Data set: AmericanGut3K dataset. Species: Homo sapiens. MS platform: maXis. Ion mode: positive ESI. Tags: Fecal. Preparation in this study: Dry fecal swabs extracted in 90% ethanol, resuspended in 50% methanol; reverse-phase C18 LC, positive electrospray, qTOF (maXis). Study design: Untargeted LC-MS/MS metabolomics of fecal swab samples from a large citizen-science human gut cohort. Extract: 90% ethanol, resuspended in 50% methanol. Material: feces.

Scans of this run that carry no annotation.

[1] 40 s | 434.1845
127.0893 = 14,
183.1159 = 12,
201.0660 = 18,
261.0342 = 8,
276.0915 = 8,
339.0805 = 8,
346.1010 = 11,
382.9087 = 9,
385.9508 = 11,
434.1876 = 100

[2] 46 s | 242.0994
160.0392 = 9,
161.1307 = 7,
162.0219 = 8,
176.0793 = 15,
196.1252 = 7,
242.0962 = 100

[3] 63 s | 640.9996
227.9326 = 80,
246.9910 = 85,
269.9439 = 59,
301.0486 = 76,
360.9843 = 71,
461.8549 = 88,
539.4448 = 59,
579.9449 = 66,
601.9982 = 100,
607.2399 = 66

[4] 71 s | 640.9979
376.0504 = 58,
379.9046 = 51,
397.7763 = 75,
414.8139 = 59,
424.4529 = 49,
439.7437 = 56,
518.0006 = 66,
585.2171 = 100,
593.7783 = 58,
637.9619 = 54

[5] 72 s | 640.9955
158.9354 = 61,
246.9933 = 65,
247.0277 = 61,
268.9885 = 61,
435.9868 = 82,
457.7341 = 65,
554.3058 = 73,
582.0014 = 69,
602.0099 = 100,
641.0043 = 98

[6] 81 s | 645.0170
202.9169 = 57,
347.8737 = 53,
457.5359 = 45,
482.9635 = 45,
503.2079 = 51,
573.0651 = 45,
574.7004 = 47,
620.0474 = 67,
622.0353 = 82,
641.4987 = 100

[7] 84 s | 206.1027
117.9340 = 8,
132.0786 = 9,
141.0655 = 7,
144.0822 = 21,
146.0604 = 29,
147.0735 = 8,
162.0109 = 7,
170.0595 = 14,
188.0693 = 100,
189.0750 = 23

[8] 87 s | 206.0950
118.0653 = 6,
130.0570 = 3,
144.0803 = 14,
145.0824 = 3,
146.0605 = 27,
159.0922 = 10,
170.0572 = 4,
188.0688 = 100,
189.0768 = 12,
196.2247 = 3

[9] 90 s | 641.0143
423.9437 = 60,
430.8583 = 70,
435.9679 = 63,
467.8120 = 75,
488.9053 = 55,
528.2004 = 60,
539.9228 = 90,
543.0049 = 55,
582.0392 = 100,
622.0361 = 63

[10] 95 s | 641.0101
248.9710 = 45,
297.0045 = 44,
364.2745 = 58,
470.2786 = 47,
529.7831 = 56,
535.3469 = 44,
577.5007 = 52,
602.0262 = 56,
607.2509 = 50,
641.0077 = 100

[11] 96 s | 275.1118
152.9675 = 11,
166.9785 = 15,
184.9877 = 15,
192.8887 = 8,
204.9318 = 7,
217.1057 = 6,
275.1123 = 100

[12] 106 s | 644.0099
158.9661 = 5,
428.9304 = 8,
525.4481 = 6,
549.4780 = 9,
602.0264 = 11,
604.4886 = 5,
622.0300 = 6,
641.0002 = 8,
641.5217 = 7,
644.0082 = 100

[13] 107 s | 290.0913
177.0424 = 15,
222.1869 = 14,
231.0834 = 83,
234.9946 = 22,
238.9192 = 13,
244.9568 = 12,
248.0374 = 15,
248.9075 = 12,
265.0884 = 18,
290.0938 = 100

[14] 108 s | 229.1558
86.0970 = 30,
116.0705 = 100,
117.0741 = 20,
129.9804 = 8,
141.9588 = 7,
158.9890 = 7,
181.9459 = 11,
207.9739 = 8,
209.0351 = 8,
229.1528 = 33

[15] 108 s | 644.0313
80.9471 = 36,
206.8772 = 34,
245.9404 = 34,
393.9237 = 39,
455.9835 = 38,
515.0679 = 41,
538.0068 = 54,
561.2442 = 43,
602.0314 = 100,
641.0037 = 97

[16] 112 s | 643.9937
149.1302 = 39,
310.9386 = 38,
314.8490 = 33,
328.0014 = 35,
496.5302 = 48,
582.0267 = 41,
584.0261 = 38,
602.0226 = 100,
607.1602 = 37,
638.0363 = 38

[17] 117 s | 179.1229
91.0557 = 80,
119.0468 = 100,
179.1219 = 41

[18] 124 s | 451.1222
82.0656 = 8,
130.0831 = 11,
147.1118 = 11,
148.1134 = 8,
257.1488 = 8,
280.9774 = 7,
331.1732 = 11,
342.8409 = 7,
449.2092 = 12,
451.1227 = 100

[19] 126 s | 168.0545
86.9748 = 8,
116.9636 = 10,
125.9856 = 26,
139.0506 = 8,
140.9425 = 9,
144.0004 = 13,
146.0447 = 18,
148.0551 = 55,
155.0454 = 26,
168.0546 = 100

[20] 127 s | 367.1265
130.9806 = 7,
163.0273 = 7,
187.0209 = 13,
207.0544 = 21,
233.0605 = 9,
251.0772 = 10,
277.0930 = 43,
321.1217 = 100,
322.1248 = 19,
367.1316 = 9

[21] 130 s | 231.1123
101.0046 = 10,
143.0708 = 10,
146.0636 = 14,
154.0639 = 11,
158.0930 = 100,
168.0806 = 22,
178.0492 = 10,
188.0712 = 27,
214.0925 = 35,
231.1149 = 73

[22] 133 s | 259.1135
129.1027 = 7,
145.1346 = 10,
165.0923 = 6,
186.0942 = 8,
214.9299 = 8,
232.1343 = 14,
235.0494 = 6,
237.9070 = 6,
250.1391 = 7,
259.1123 = 100

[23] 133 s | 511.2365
182.0180 = 8,
243.0891 = 8,
270.0858 = 9,
326.0953 = 8,
349.1796 = 24,
389.8636 = 10,
464.9115 = 9,
477.2343 = 9,
509.1675 = 62,
511.2373 = 100

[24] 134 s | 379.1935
147.0814 = 10,
192.9927 = 11,
264.1555 = 11,
287.1197 = 11,
289.9932 = 11,
356.9610 = 11,
363.1951 = 11,
377.0268 = 10,
377.1414 = 35,
379.1953 = 100

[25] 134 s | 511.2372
170.0767 = 6,
275.1118 = 8,
346.9963 = 7,
349.1906 = 11,
350.1824 = 11,
405.3327 = 7,
494.2557 = 6,
508.9020 = 7,
509.1639 = 100,
511.2327 = 83

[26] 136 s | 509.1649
156.9687 = 11,
173.0091 = 10,
195.0524 = 8,
239.0894 = 16,
256.1229 = 10,
352.9948 = 9,
385.2328 = 8,
429.0904 = 8,
429.1817 = 11,
509.1636 = 100

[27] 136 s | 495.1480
168.8601 = 4,
261.1309 = 3,
355.0867 = 4,
375.1949 = 12,
389.0951 = 3,
413.8509 = 3,
415.1884 = 5,
493.1691 = 4,
493.2365 = 6,
495.1504 = 100

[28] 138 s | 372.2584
99.9858 = 12,
178.9621 = 9,
182.9533 = 13,
193.0648 = 10,
233.1084 = 9,
237.0487 = 11,
327.2017 = 100,
331.0099 = 10,
351.1581 = 12,
372.2570 = 87

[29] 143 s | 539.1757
211.7509 = 2,
287.1491 = 3,
371.2176 = 2,
375.1966 = 2,
419.2274 = 10,
420.2242 = 3,
437.2276 = 3,
439.2276 = 2,
537.1348 = 2,
539.1726 = 100

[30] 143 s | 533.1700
190.0449 = 6,
207.0533 = 9,
283.8831 = 9,
410.4560 = 7,
437.1868 = 8,
437.2354 = 100,
438.2387 = 15,
453.2001 = 9,
530.2246 = 7,
531.1860 = 6

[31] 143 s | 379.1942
163.0267 = 4,
214.1040 = 4,
245.1012 = 4,
284.1017 = 9,
314.1302 = 4,
319.1342 = 22,
347.1691 = 6,
361.1418 = 8,
377.1436 = 100,
377.2184 = 5

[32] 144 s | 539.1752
231.0813 = 2,
241.1102 = 2,
243.0967 = 2,
409.2610 = 2,
419.2215 = 15,
420.2395 = 3,
440.2444 = 2,
531.6564 = 3,
537.3076 = 2,
539.1739 = 100

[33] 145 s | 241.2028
89.0633 = 5,
113.0986 = 4,
114.0892 = 20,
115.0835 = 5,
156.1146 = 18,
173.1486 = 5,
174.1412 = 8,
195.1514 = 4,
228.0339 = 4,
241.2025 = 100

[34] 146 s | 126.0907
79.0544 = 5,
84.9563 = 13,
102.9694 = 14,
116.9654 = 6,
126.0912 = 100

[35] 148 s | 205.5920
126.0421 = 24,
139.0541 = 33,
145.0158 = 18,
148.0552 = 22,
160.0568 = 25,
161.0653 = 100,
163.0260 = 46,
181.0381 = 21,
183.0772 = 52,
184.0805 = 21

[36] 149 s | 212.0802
136.1149 = 4,
139.0511 = 15,
161.0646 = 28,
163.0268 = 8,
168.0510 = 7,
182.0487 = 5,
183.0779 = 38,
190.0661 = 7,
207.0469 = 3,
212.0803 = 100

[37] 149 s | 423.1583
207.0560 = 1,
251.0781 = 1,
277.0955 = 1,
305.1555 = 2,
363.1623 = 20,
364.1657 = 4,
365.1617 = 1,
421.1673 = 100,
423.1589 = 32

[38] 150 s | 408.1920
349.1827 = 57,
350.1855 = 11,
408.1921 = 100

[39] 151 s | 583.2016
129.0882 = 4,
147.1213 = 4,
239.0835 = 5,
261.1162 = 4,
463.2571 = 17,
483.2559 = 5,
485.2884 = 4,
557.9958 = 4,
581.2660 = 4,
583.2016 = 100

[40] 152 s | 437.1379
116.0718 = 8,
182.0810 = 9,
201.0811 = 8,
224.0439 = 7,
335.0855 = 9,
362.1245 = 8,
379.1307 = 16,
434.2043 = 9,
435.2230 = 12,
437.1385 = 100

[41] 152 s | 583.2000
222.0764 = 7,
230.1140 = 7,
270.9270 = 7,
303.9839 = 9,
332.1471 = 8,
463.2536 = 12,
481.2560 = 8,
513.1354 = 7,
581.2983 = 8,
583.1996 = 100

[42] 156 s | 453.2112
393.2093 = 13,
394.2114 = 2,
451.2148 = 100,
453.2150 = 9

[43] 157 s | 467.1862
349.1815 = 4,
407.1890 = 18,
408.1934 = 3,
465.1940 = 100,
467.1882 = 23

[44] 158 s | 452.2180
393.2101 = 61,
394.2131 = 10,
452.2188 = 100

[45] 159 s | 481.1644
115.0081 = 4,
194.1452 = 4,
207.0526 = 5,
241.0633 = 4,
307.1280 = 4,
423.1573 = 16,
438.1736 = 5,
478.2293 = 15,
479.2387 = 10,
481.1637 = 100

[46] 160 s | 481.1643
87.0395 = 8,
143.0020 = 8,
146.0553 = 10,
151.0735 = 8,
291.9918 = 10,
355.1547 = 10,
393.2143 = 24,
455.0434 = 9,
479.2383 = 50,
481.1674 = 100

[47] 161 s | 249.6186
145.0167 = 13,
161.0660 = 26,
163.0283 = 19,
183.0773 = 30,
189.0431 = 18,
196.0837 = 8,
205.0899 = 44,
207.0545 = 25,
227.1041 = 100,
233.0714 = 28

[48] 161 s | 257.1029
138.0263 = 11,
147.0380 = 49,
160.0447 = 37,
160.9911 = 9,
178.9986 = 21,
204.0699 = 16,
205.0147 = 24,
248.0308 = 9,
249.0422 = 25,
257.1041 = 100

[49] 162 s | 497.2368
437.2349 = 13,
438.2394 = 3,
495.2399 = 100,
497.2372 = 35

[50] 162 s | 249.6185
139.0503 = 17,
145.0176 = 18,
161.0632 = 56,
163.0270 = 43,
183.0782 = 35,
189.0420 = 43,
205.0904 = 52,
207.0543 = 39,
227.1053 = 100,
233.0692 = 28

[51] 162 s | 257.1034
138.0354 = 36,
146.0426 = 17,
147.0400 = 35,
160.0438 = 36,
183.0777 = 17,
205.0909 = 35,
227.1047 = 21,
235.0923 = 20,
249.0416 = 17,
257.1010 = 100

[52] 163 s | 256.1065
139.0513 = 9,
152.0607 = 7,
160.0435 = 9,
161.0638 = 22,
163.0247 = 9,
183.0774 = 25,
205.0909 = 11,
207.0497 = 8,
227.1064 = 15,
256.1064 = 100

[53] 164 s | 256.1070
126.0417 = 17,
139.0533 = 13,
146.0435 = 9,
161.0638 = 18,
174.0705 = 10,
183.0770 = 19,
196.0822 = 9,
205.0903 = 24,
227.1006 = 11,
256.1064 = 100

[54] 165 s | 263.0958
139.0522 = 22,
153.0344 = 14,
155.0476 = 36,
161.0659 = 22,
163.0290 = 12,
168.0565 = 75,
177.0476 = 22,
203.0887 = 14,
212.0786 = 14,
263.0949 = 100

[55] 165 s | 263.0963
98.9825 = 14,
133.0178 = 18,
146.0424 = 22,
159.0511 = 43,
161.8220 = 14,
168.0524 = 15,
181.0649 = 30,
183.0789 = 22,
190.0697 = 24,
263.0967 = 100

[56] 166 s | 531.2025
89.0602 = 11,
103.0762 = 8,
221.0773 = 9,
417.0929 = 9,
473.2024 = 28,
487.2170 = 10,
505.1123 = 9,
528.2991 = 33,
529.3056 = 11,
531.1984 = 100

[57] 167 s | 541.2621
194.2071 = 1,
234.1414 = 1,
405.1169 = 1,
481.2635 = 7,
482.2145 = 1,
482.2620 = 2,
517.1089 = 1,
539.2023 = 2,
539.2655 = 39,
541.2616 = 100

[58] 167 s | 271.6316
139.0513 = 22,
145.0166 = 24,
161.0650 = 24,
163.0272 = 30,
189.0431 = 38,
207.0534 = 48,
227.1033 = 26,
233.0682 = 27,
249.1182 = 100,
251.0789 = 46

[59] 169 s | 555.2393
189.0429 = 2,
277.0967 = 2,
437.2364 = 6,
495.2417 = 19,
496.2501 = 5,
497.2414 = 2,
553.1631 = 3,
553.2474 = 100,
553.3713 = 1,
555.2422 = 60

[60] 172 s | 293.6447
161.0637 = 29,
163.0261 = 24,
174.0723 = 24,
196.0842 = 32,
207.0533 = 45,
233.0691 = 38,
249.1185 = 43,
251.0798 = 43,
271.1300 = 100,
277.0957 = 46

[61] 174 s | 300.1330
147.0375 = 11,
159.0495 = 14,
161.0613 = 8,
183.0778 = 14,
190.0651 = 7,
196.0897 = 8,
203.0727 = 10,
205.0907 = 13,
218.0951 = 7,
300.1324 = 100

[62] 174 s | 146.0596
91.0538 = 8,
113.0494 = 3,
117.0591 = 11,
118.0655 = 87,
118.9612 = 3,
119.0725 = 3,
122.0164 = 7,
124.0158 = 4,
146.0596 = 100

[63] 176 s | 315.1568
161.0645 = 4,
189.0440 = 4,
207.0534 = 10,
218.0987 = 5,
233.0688 = 6,
251.0792 = 6,
271.1300 = 5,
277.0932 = 7,
293.1436 = 8,
315.1560 = 100

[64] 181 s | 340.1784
89.0600 = 2,
166.0926 = 1,
188.1063 = 1,
207.0506 = 2,
233.0856 = 1,
330.2054 = 1,
337.6744 = 2,
338.1713 = 6,
338.6741 = 3,
340.1786 = 100

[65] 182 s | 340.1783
89.0583 = 1,
144.0778 = 1,
149.0084 = 1,
207.0533 = 1,
221.1442 = 1,
242.1072 = 1,
320.9387 = 1,
330.1792 = 1,
338.1729 = 4,
340.1779 = 100

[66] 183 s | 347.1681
129.1010 = 2,
151.0426 = 2,
163.1511 = 2,
235.0893 = 3,
245.0672 = 2,
261.1062 = 2,
313.6689 = 2,
336.1845 = 3,
345.1573 = 4,
347.1675 = 100

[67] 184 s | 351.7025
89.0591 = 100,
90.0618 = 7,
133.0861 = 40,
134.0872 = 5,
144.0770 = 52,
166.0898 = 40,
177.1122 = 18,
188.1019 = 27,
210.1163 = 14,
221.1398 = 8

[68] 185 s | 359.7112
89.0600 = 100,
133.0854 = 67,
144.0768 = 38,
166.0903 = 53,
177.1125 = 32,
188.1017 = 51,
210.1160 = 28,
233.0694 = 22,
337.1689 = 37,
351.2002 = 54

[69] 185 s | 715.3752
103.0401 = 2,
133.0844 = 1,
353.0724 = 1,
433.2173 = 1,
509.0875 = 1,
657.3671 = 19,
658.3724 = 3,
711.4270 = 2,
713.4058 = 1,
715.3721 = 100

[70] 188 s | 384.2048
89.0585 = 8,
133.0852 = 4,
144.0756 = 3,
166.0902 = 3,
177.1121 = 3,
210.1154 = 4,
254.1452 = 2,
381.6966 = 5,
382.2005 = 3,
384.2052 = 100

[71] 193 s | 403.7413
89.0580 = 100,
103.0382 = 46,
133.0863 = 56,
144.0818 = 21,
166.0922 = 68,
177.1110 = 29,
188.1026 = 70,
221.1387 = 37,
232.1249 = 26,
395.2282 = 45

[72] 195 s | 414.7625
80.0543 = 13,
89.0592 = 100,
133.0846 = 67,
155.0989 = 15,
166.0904 = 18,
177.1121 = 35,
199.1263 = 18,
210.1149 = 13,
221.1360 = 25,
413.2062 = 13

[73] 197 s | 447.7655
89.0596 = 93,
133.0843 = 100,
144.0771 = 35,
166.0885 = 37,
177.1116 = 30,
188.1030 = 39,
221.1367 = 28,
232.1296 = 28,
439.2523 = 66,
439.7594 = 28

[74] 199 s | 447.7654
89.0586 = 78,
133.0846 = 100,
144.0752 = 38,
166.0890 = 54,
177.1112 = 48,
188.1031 = 46,
210.1173 = 34,
232.1303 = 19,
254.1432 = 17,
439.2545 = 33

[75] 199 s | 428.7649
80.0547 = 20,
87.0437 = 24,
89.0585 = 79,
102.0668 = 21,
124.0794 = 18,
133.0861 = 100,
155.1003 = 21,
177.1105 = 43,
199.1234 = 22,
221.1390 = 25

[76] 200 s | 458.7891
89.0590 = 100,
133.0846 = 75,
166.0906 = 22,
177.1113 = 48,
188.1029 = 21,
199.1253 = 20,
210.1174 = 13,
221.1396 = 30,
243.1496 = 12,
457.2302 = 23

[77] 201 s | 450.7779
89.0587 = 97,
102.0676 = 22,
124.0794 = 30,
133.0851 = 100,
155.0977 = 37,
177.1116 = 75,
199.1234 = 18,
221.1388 = 26,
243.1503 = 10,
265.1640 = 9

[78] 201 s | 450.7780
80.0556 = 40,
89.0588 = 90,
90.0633 = 14,
102.0674 = 25,
103.0391 = 13,
124.0809 = 14,
133.0863 = 100,
155.0982 = 43,
177.1111 = 47,
243.1550 = 24

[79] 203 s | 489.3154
89.0586 = 100,
133.0841 = 63,
144.0761 = 30,
177.1119 = 44,
188.1035 = 46,
210.1162 = 31,
221.1371 = 29,
472.2953 = 22,
483.2812 = 33,
487.2631 = 38

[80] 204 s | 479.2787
89.0594 = 62,
124.0789 = 15,
133.0848 = 100,
146.0936 = 10,
155.1013 = 13,
175.0968 = 13,
177.1087 = 33,
199.1249 = 10,
221.1361 = 18,
243.1569 = 14

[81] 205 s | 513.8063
89.0593 = 100,
133.0861 = 93,
144.0767 = 35,
177.1149 = 36,
188.1028 = 36,
210.1145 = 28,
221.1380 = 23,
254.1411 = 29,
505.2975 = 52,
505.7966 = 31

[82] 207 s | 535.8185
89.0592 = 100,
133.0841 = 85,
144.0754 = 29,
177.1112 = 44,
232.1279 = 21,
254.1431 = 26,
298.1662 = 23,
527.3049 = 83,
527.8125 = 40,
535.8111 = 51

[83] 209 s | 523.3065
87.0425 = 24,
89.0599 = 100,
102.0654 = 23,
103.0378 = 69,
124.0800 = 29,
133.0848 = 45,
155.0982 = 39,
168.1099 = 20,
177.1098 = 77,
221.1373 = 63

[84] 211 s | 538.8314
89.0584 = 62,
102.0678 = 15,
117.0929 = 10,
131.0711 = 12,
133.0849 = 100,
146.0952 = 12,
177.1114 = 72,
199.1262 = 17,
221.1354 = 16,
243.1521 = 13

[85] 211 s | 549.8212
89.0577 = 88,
107.0710 = 16,
133.0844 = 100,
144.0773 = 13,
166.0903 = 46,
177.1091 = 75,
188.1067 = 46,
232.1310 = 22,
243.1531 = 14,
309.1841 = 18

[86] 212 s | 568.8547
87.0445 = 19,
89.0588 = 87,
133.0848 = 100,
166.0896 = 17,
177.1111 = 48,
188.1042 = 16,
210.1180 = 16,
221.1390 = 23,
243.1514 = 17,
567.2983 = 48

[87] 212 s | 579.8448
89.0594 = 99,
133.0861 = 100,
144.0788 = 25,
166.0924 = 27,
177.1118 = 93,
188.1042 = 34,
568.8613 = 23,
571.3322 = 99,
571.8322 = 24,
579.8423 = 78

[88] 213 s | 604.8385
89.0601 = 20,
133.0846 = 28,
144.0768 = 15,
177.1136 = 15,
359.1597 = 16,
593.3517 = 15,
593.8495 = 11,
601.8549 = 29,
602.3592 = 20,
604.8412 = 100

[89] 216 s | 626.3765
89.0590 = 26,
133.0847 = 28,
177.1112 = 20,
221.1374 = 9,
615.3597 = 10,
622.0356 = 8,
623.0328 = 100,
623.8734 = 26,
624.0317 = 24,
624.3748 = 14

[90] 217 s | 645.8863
89.0594 = 72,
133.0859 = 63,
166.0891 = 29,
177.1127 = 29,
634.8932 = 43,
635.3906 = 21,
637.3673 = 36,
637.8756 = 47,
643.4097 = 55,
645.8826 = 100

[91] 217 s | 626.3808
89.0587 = 40,
133.0858 = 47,
177.1107 = 39,
199.1243 = 12,
221.1367 = 23,
243.1497 = 14,
265.1660 = 8,
623.0325 = 100,
623.8765 = 10,
624.0337 = 25

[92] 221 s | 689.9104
89.0597 = 46,
133.0878 = 49,
166.0904 = 19,
177.1109 = 33,
678.9253 = 25,
681.3971 = 32,
681.9020 = 27,
687.4346 = 47,
687.9233 = 39,
689.9086 = 100

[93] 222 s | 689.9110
89.0584 = 79,
117.0892 = 31,
133.0854 = 92,
155.0959 = 19,
177.1114 = 67,
265.1633 = 26,
678.9216 = 17,
681.9009 = 19,
687.9368 = 32,
689.9112 = 100

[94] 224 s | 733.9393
89.0586 = 56,
133.0874 = 85,
144.0779 = 29,
177.1134 = 68,
416.7456 = 26,
726.4286 = 30,
731.4550 = 75,
731.9639 = 32,
731.9973 = 36,
733.9438 = 100

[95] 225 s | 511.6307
89.0599 = 98,
133.0847 = 100,
144.0764 = 41,
155.1024 = 30,
166.0880 = 80,
177.1120 = 35,
178.1135 = 21,
215.1285 = 74,
235.7948 = 23,
254.1416 = 24

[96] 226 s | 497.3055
89.0587 = 72,
102.0672 = 16,
103.0377 = 16,
124.0789 = 19,
133.0855 = 100,
144.0792 = 17,
155.0975 = 21,
177.1115 = 38,
215.1264 = 52,
254.1459 = 15

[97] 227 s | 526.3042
89.0588 = 77,
124.0814 = 18,
133.0847 = 100,
144.0780 = 31,
166.0899 = 28,
177.1117 = 76,
188.1067 = 22,
191.7677 = 19,
210.1226 = 20,
221.1420 = 22

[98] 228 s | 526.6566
89.0597 = 80,
124.0829 = 23,
133.0846 = 100,
144.0781 = 17,
166.0897 = 28,
177.1122 = 58,
188.1023 = 21,
199.1240 = 22,
221.1374 = 34,
243.1560 = 18

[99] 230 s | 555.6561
87.0445 = 16,
89.0587 = 62,
133.0838 = 100,
166.0906 = 16,
177.1132 = 45,
188.1021 = 27,
210.1163 = 20,
215.1267 = 66,
221.1259 = 19,
541.3109 = 18

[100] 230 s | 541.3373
80.0547 = 23,
89.0598 = 88,
102.0670 = 43,
133.0860 = 100,
134.0877 = 22,
155.0995 = 26,
177.1086 = 45,
188.1023 = 35,
199.1249 = 42,
221.1358 = 21

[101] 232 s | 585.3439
89.0591 = 100,
124.0790 = 31,
133.0841 = 56,
134.0904 = 16,
177.1121 = 45,
188.1030 = 23,
215.1275 = 45,
221.1412 = 16,
567.3333 = 23,
585.3480 = 25

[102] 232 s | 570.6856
80.0562 = 12,
89.0587 = 96,
133.0862 = 100,
155.0986 = 16,
177.1125 = 26,
178.1152 = 13,
188.1034 = 15,
221.1369 = 18,
232.1254 = 18,
254.1373 = 28

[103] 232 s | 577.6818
87.0443 = 17,
89.0601 = 55,
102.0666 = 16,
124.0811 = 31,
133.0851 = 100,
144.0769 = 19,
155.0966 = 24,
166.0900 = 18,
177.1138 = 67,
221.1375 = 17

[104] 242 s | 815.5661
245.1528 = 4,
337.2514 = 7,
353.2473 = 7,
355.2629 = 100,
356.2664 = 29,
371.2556 = 9,
373.2727 = 58,
374.2765 = 16,
389.2668 = 6,
391.2827 = 13

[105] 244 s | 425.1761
81.0672 = 11,
95.0857 = 11,
99.0744 = 11,
163.1105 = 19,
305.1332 = 18,
351.2287 = 10,
365.1569 = 30,
366.1630 = 10,
423.2385 = 14,
425.1774 = 100

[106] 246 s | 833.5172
369.2536 = 2,
407.2820 = 5,
425.2416 = 2,
427.2456 = 100,
428.2499 = 24,
429.2589 = 12,
430.2699 = 3,
445.2512 = 2,
831.5024 = 5,
833.5161 = 2

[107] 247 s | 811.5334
323.2366 = 24,
333.2208 = 16,
351.2352 = 32,
369.2398 = 45,
371.2556 = 22,
387.2526 = 79,
389.2681 = 16,
405.2646 = 100,
406.2659 = 24,
407.2774 = 25

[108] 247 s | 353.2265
99.0471 = 4,
99.0766 = 4,
115.0542 = 4,
117.0678 = 5,
171.1049 = 5,
209.1288 = 4,
235.1234 = 6,
337.0636 = 4,
351.2105 = 7,
353.2288 = 100

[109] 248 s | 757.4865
225.1324 = 3,
343.1668 = 10,
351.2132 = 3,
353.1593 = 5,
353.2279 = 100,
354.2314 = 15,
507.2449 = 3,
630.2968 = 5,
754.3865 = 11,
755.3843 = 11

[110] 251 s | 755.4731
155.1056 = 3,
343.1717 = 4,
351.2133 = 6,
353.1468 = 3,
353.2301 = 100,
354.2329 = 19,
355.2342 = 3,
425.2246 = 6,
463.2462 = 3,
753.4236 = 20

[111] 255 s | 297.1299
95.0842 = 21,
155.1079 = 12,
167.0218 = 6,
167.1037 = 4,
215.1270 = 7,
237.1122 = 16,
246.0715 = 4,
253.1454 = 5,
295.1781 = 7,
297.1317 = 100

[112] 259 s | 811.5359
245.1527 = 16,
335.2371 = 29,
351.2310 = 16,
353.2474 = 100,
354.2513 = 25,
369.2435 = 39,
371.2579 = 41,
387.2530 = 31,
389.2677 = 56,
390.2724 = 15

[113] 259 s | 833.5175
353.2478 = 12,
371.2577 = 5,
389.2719 = 6,
424.2401 = 5,
424.3035 = 10,
427.2442 = 100,
428.2496 = 25,
429.2590 = 26,
430.2623 = 6,
447.2688 = 8

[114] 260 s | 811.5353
245.1545 = 19,
335.2373 = 24,
353.2473 = 100,
354.2498 = 19,
369.2416 = 31,
371.2572 = 47,
387.2550 = 25,
389.2692 = 56,
390.2722 = 19,
407.2806 = 21

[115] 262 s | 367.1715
125.0901 = 13,
155.1039 = 11,
165.0673 = 9,
209.1157 = 9,
247.1295 = 13,
281.1323 = 9,
285.1769 = 10,
307.1531 = 35,
334.2187 = 9,
367.1739 = 100

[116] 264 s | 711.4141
87.0473 = 5,
125.0958 = 5,
131.0862 = 5,
144.1089 = 5,
280.1078 = 5,
359.0833 = 6,
385.2075 = 5,
506.3386 = 5,
709.3062 = 5,
711.4114 = 100

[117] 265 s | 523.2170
137.1302 = 10,
205.1175 = 13,
217.1447 = 11,
304.2007 = 9,
403.1744 = 17,
405.2147 = 13,
416.4562 = 9,
463.1960 = 34,
521.2459 = 12,
523.2134 = 100

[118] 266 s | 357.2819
75.0478 = 9,
94.0718 = 11,
135.1170 = 9,
147.1198 = 8,
159.1205 = 10,
177.1291 = 10,
215.1823 = 10,
247.1671 = 8,
275.1972 = 19,
357.2802 = 100
